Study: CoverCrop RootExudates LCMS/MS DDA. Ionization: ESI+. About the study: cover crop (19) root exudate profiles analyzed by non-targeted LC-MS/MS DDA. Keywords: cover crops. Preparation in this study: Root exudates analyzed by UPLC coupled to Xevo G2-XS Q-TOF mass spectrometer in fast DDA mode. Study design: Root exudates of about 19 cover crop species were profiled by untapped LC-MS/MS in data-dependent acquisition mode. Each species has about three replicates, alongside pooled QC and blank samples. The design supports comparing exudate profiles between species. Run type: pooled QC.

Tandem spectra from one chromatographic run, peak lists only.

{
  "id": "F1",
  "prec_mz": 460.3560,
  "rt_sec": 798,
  "moz": [145.000, 156.069, 161.008, 222.106, 234.082, 242.126, 259.247, 261.191, 270.184, 277.219, 281.049, 303.147, 318.229, 323.191, 343.259, 379.240, 379.331, 401.312, 405.007, 419.333, 420.346, 421.323, 426.113],
  "relInt": [10, 5, 4, 5, 5, 6, 5, 6, 8, 5, 4, 12, 20, 4, 4, 6, 5, 6, 5, 100, 34, 5, 5]
}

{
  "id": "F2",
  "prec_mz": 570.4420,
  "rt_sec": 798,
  "moz": [64.981, 121.109, 133.088, 143.097, 189.007, 221.133, 231.188, 237.168, 246.052, 247.052, 251.104, 281.203, 326.313, 371.230, 417.252, 513.319, 516.482, 521.803, 529.407, 530.398, 533.365, 535.034, 535.283, 535.349, 535.481, 564.765, 570.438],
  "relInt": [28, 28, 19, 61, 24, 27, 26, 26, 24, 60, 21, 23, 38, 100, 23, 21, 21, 30, 32, 21, 22, 19, 24, 23, 26, 19, 44]
}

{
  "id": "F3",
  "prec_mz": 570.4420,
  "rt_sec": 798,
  "moz": [89.061, 125.092, 133.084, 135.092, 172.140, 173.033, 173.124, 177.117, 179.074, 247.056, 267.298, 277.096, 281.202, 314.091, 325.321, 327.210, 366.347, 392.818, 410.269, 421.075, 447.255, 489.341, 511.418, 512.069, 512.965, 530.473, 534.484, 552.489, 553.485, 570.448],
  "relInt": [16, 15, 32, 16, 17, 17, 23, 38, 18, 18, 30, 17, 15, 14, 17, 17, 17, 17, 15, 24, 14, 22, 26, 15, 14, 16, 14, 14, 16, 100]
}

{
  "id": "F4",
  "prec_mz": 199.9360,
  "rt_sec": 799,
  "moz": [76.937, 91.034, 98.034, 102.032, 105.042, 117.059, 122.007, 123.011, 123.019, 127.058, 138.969, 139.974, 150.044, 165.975, 166.988, 167.991, 168.090, 172.085, 184.125, 185.109, 185.133],
  "relInt": [5, 5, 5, 7, 5, 6, 5, 6, 7, 10, 9, 5, 7, 24, 100, 11, 5, 5, 5, 5, 11]
}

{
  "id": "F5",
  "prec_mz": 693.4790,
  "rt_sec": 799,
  "moz": [103.051, 269.067, 283.158, 295.156, 305.248, 309.193, 335.200, 353.243, 363.247, 365.192, 366.034, 381.264, 399.153, 404.178, 419.294, 471.251, 473.175, 487.274, 505.355, 506.352, 523.361, 524.364, 559.006, 595.546, 600.336, 630.553, 648.461, 650.453, 655.455, 676.564, 680.525, 693.489],
  "relInt": [1, 1, 1, 1, 1, 1, 1, 3, 2, 1, 1, 3, 1, 1, 2, 1, 1, 1, 4, 1, 4, 1, 1, 1, 1, 1, 1, 1, 1, 1, 1, 100]
}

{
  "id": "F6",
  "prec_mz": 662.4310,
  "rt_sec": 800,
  "moz": [115.070, 157.117, 173.085, 229.798, 231.172, 244.144, 262.003, 275.275, 284.301, 291.209, 293.262, 295.346, 336.272, 336.287, 385.929, 391.328, 394.320, 439.276, 446.281, 464.360, 532.366, 533.443, 534.335, 550.220, 551.328, 561.488, 577.385, 603.292, 607.384, 621.398, 645.202],
  "relInt": [46, 35, 35, 67, 44, 42, 42, 44, 35, 35, 49, 35, 39, 54, 37, 39, 35, 67, 51, 42, 37, 37, 40, 44, 42, 47, 44, 35, 100, 39, 54]
}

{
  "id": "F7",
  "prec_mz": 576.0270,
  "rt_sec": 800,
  "moz": [123.123, 124.020, 164.070, 174.016, 175.111, 198.124, 211.117, 253.147, 257.235, 265.222, 270.042, 273.096, 315.280, 318.194, 347.328, 368.804, 387.145, 404.277, 433.391, 479.498, 509.356, 535.318, 542.267, 559.313, 576.034],
  "relInt": [22, 13, 24, 11, 12, 18, 14, 14, 24, 11, 13, 13, 11, 13, 11, 10, 10, 14, 13, 11, 25, 10, 10, 10, 100]
}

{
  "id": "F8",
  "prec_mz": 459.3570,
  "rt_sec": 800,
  "moz": [97.069, 107.080, 111.116, 161.054, 162.050, 162.129, 171.060, 237.160, 243.215, 306.076, 339.087, 348.339, 365.074, 377.163, 377.329, 418.333, 419.294, 419.326, 419.343, 459.354],
  "relInt": [10, 11, 11, 8, 15, 10, 8, 8, 9, 9, 8, 10, 8, 8, 11, 15, 8, 53, 100, 64]
}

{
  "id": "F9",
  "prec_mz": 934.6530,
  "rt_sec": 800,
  "moz": [175.141, 220.172, 231.124, 237.154, 353.190, 527.297, 527.329, 528.301, 550.783, 581.235, 582.242, 584.377, 619.256, 637.296, 637.312, 639.415, 639.463, 693.365, 693.390, 694.377, 705.577, 731.421, 732.401, 734.530, 749.420, 749.454, 749.794, 750.428, 766.665, 792.538, 805.515, 806.482, 806.510, 881.752, 901.473, 934.653],
  "relInt": [2, 1, 1, 2, 2, 3, 1, 2, 1, 2, 3, 1, 1, 3, 7, 2, 2, 9, 2, 4, 1, 4, 3, 2, 8, 5, 2, 1, 1, 1, 1, 2, 3, 2, 1, 100]
}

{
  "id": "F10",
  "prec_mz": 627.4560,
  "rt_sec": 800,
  "moz": [85.106, 120.943, 120.964, 120.970, 133.094, 165.163, 199.144, 210.062, 233.083, 241.122, 256.177, 289.143, 291.231, 349.131, 350.221, 370.241, 393.140, 407.373, 413.238, 415.266, 454.976, 485.341, 515.345, 529.416, 535.509, 569.455, 581.179, 582.445, 587.541, 588.318],
  "relInt": [41, 33, 58, 32, 69, 37, 39, 35, 33, 41, 50, 63, 39, 41, 37, 43, 41, 33, 59, 89, 43, 33, 100, 37, 39, 33, 50, 37, 33, 37]
}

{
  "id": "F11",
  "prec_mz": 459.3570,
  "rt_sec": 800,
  "moz": [94.036, 111.117, 119.078, 119.090, 122.930, 124.077, 129.061, 159.004, 161.063, 163.072, 189.125, 206.095, 228.123, 230.067, 267.179, 305.118, 332.872, 335.839, 346.100, 390.322, 418.322, 419.243, 419.301, 419.336, 419.358, 442.039],
  "relInt": [8, 8, 7, 22, 8, 8, 13, 9, 7, 9, 11, 9, 8, 7, 7, 15, 7, 12, 15, 49, 10, 22, 15, 100, 21, 9]
}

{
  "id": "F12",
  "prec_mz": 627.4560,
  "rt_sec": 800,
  "moz": [89.058, 99.069, 109.104, 120.971, 147.086, 177.119, 207.105, 215.144, 221.138, 229.046, 236.159, 240.202, 257.158, 265.258, 299.244, 312.870, 326.141, 345.241, 359.207, 371.230, 386.219, 411.364, 415.263, 449.116, 502.334, 515.340, 515.355, 530.687, 586.272, 587.313, 591.437],
  "relInt": [59, 100, 51, 27, 21, 55, 28, 30, 30, 19, 22, 19, 38, 21, 24, 28, 29, 19, 29, 23, 46, 61, 26, 19, 52, 40, 31, 20, 19, 19, 41]
}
